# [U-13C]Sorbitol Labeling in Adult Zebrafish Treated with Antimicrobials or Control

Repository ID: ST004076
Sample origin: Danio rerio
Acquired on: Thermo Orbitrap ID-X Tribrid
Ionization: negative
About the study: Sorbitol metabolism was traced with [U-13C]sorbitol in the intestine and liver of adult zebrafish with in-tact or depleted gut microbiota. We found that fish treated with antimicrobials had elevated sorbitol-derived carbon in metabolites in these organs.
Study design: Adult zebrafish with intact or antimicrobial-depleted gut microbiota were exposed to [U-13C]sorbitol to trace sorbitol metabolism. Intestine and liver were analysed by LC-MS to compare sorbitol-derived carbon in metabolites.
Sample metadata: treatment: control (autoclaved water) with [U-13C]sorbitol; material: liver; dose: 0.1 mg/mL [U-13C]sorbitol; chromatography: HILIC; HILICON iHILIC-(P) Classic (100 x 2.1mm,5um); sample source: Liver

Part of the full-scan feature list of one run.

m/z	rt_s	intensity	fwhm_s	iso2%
158.046	581	4.9e3	8	-
249.055	581	2.8e3	7	-
147.030	581	2.6e4	33	-
118.051	581	6.4e3	8	-
428.059	582	1.1e4	8	-
409.052	582	4.1e3	8	-
120.038	582	2.5e4	14	-
368.038	582	7.0e3	9	-
202.079	582	6.8e3	68	-
121.029	582	5.7e3	77	-
217.003	583	4.3e4	77	-
431.033	583	4.7e3	10	-
404.014	583	3.8e3	8	-
82.041	583	3.5e3	8	-
293.176	584	1.2e4	68	-
141.020	584	1.2e4	24	-
248.973	584	8.0e3	130	-
99.007	584	4.1e3	7	-
96.970	585	1.2e4	10	-
156.991	586	2.6e4	35	-
146.025	586	5.3e3	79	-
143.107	586	5.0e3	27	-
119.947	586	4.4e3	25	-
335.065	586	3.0e3	10	-
171.066	586	2.9e3	20	-
99.020	586	2.8e3	9	-
141.019	587	1.2e4	17	-
141.013	587	4.5e3	7	-
151.044	587	3.3e3	4	-
129.056	588	7.4e3	72	-
182.012	588	3.5e3	6	-
227.201	588	3.2e3	13	-
214.832	588	3.1e3	8	-
350.041	589	3.9e3	8	-
118.993	590	1.4e4	11	-
119.032	590	3.3e3	5	-
121.031	590	3.1e3	12	-
233.154	590	3.0e3	25	-
286.060	591	1.4e4	8	5
134.894	591	3.2e3	8	-
146.046	592	6.1e4	2	-
309.075	592	4.6e3	8	-
306.093	592	4.6e3	6	-
151.043	592	3.9e3	5	-
328.059	593	4.8e4	7	4
120.038	593	2.3e4	4	-
121.031	593	5.1e3	10	-
635.142	593	3.9e3	7	-
613.161	593	8.2e3	7	14
180.030	593	5.8e3	120	-
272.088	593	5.1e3	7	-
324.094	594	5.0e3	8	-
76.520	594	4.0e3	8	-
76.519	594	2.9e3	10	-
369.072	595	3.1e3	8	-
120.038	596	2.0e4	5	-
306.068	596	1.1e4	8	-
88.040	596	6.9e3	4	-
272.090	596	3.2e3	3	-
270.104	596	3.0e3	6	-
78.959	597	7.0e3	3	-
101.025	597	5.0e3	7	-
151.043	597	3.4e3	5	-
475.112	597	3.0e3	7	-
75.009	599	3.8e3	2	-
175.047	599	1.9e4	8	-
132.041	599	1.3e4	7	-
243.083	599	7.0e3	10	-
89.036	599	4.1e3	7	-
321.087	599	4.0e3	13	-
209.041	599	3.4e3	11	-
329.112	600	6.0e3	7	-
146.054	600	4.0e3	6	-
141.013	600	4.2e3	5	-
147.051	600	3.3e3	3	-
146.056	600	3.0e3	5	-
293.099	601	4.4e3	9	-
118.993	601	4.1e3	3	-
540.055	601	4.0e3	9	-
78.959	602	9.8e3	10	-
168.029	602	4.2e3	10	-
147.043	602	5.7e3	9	-
118.993	602	5.1e3	3	-
147.031	602	4.9e3	7	-
116.072	602	3.7e3	4	-
337.082	602	3.1e3	16	-
662.103	603	2.9e4	9	-
168.028	603	1.3e4	11	-
228.051	603	6.2e3	12	-
154.027	603	5.4e3	7	-
147.053	603	3.2e3	5	-
173.423	603	3.0e3	9	-
315.081	603	1.2e4	8	-
228.049	603	1.1e4	12	-
205.037	604	4.9e3	9	-
89.025	605	1.1e5	2	-
161.047	605	4.0e3	4	-
650.216	605	3.2e3	8	-
173.057	606	3.2e4	8	-
205.035	606	8.9e3	8	-
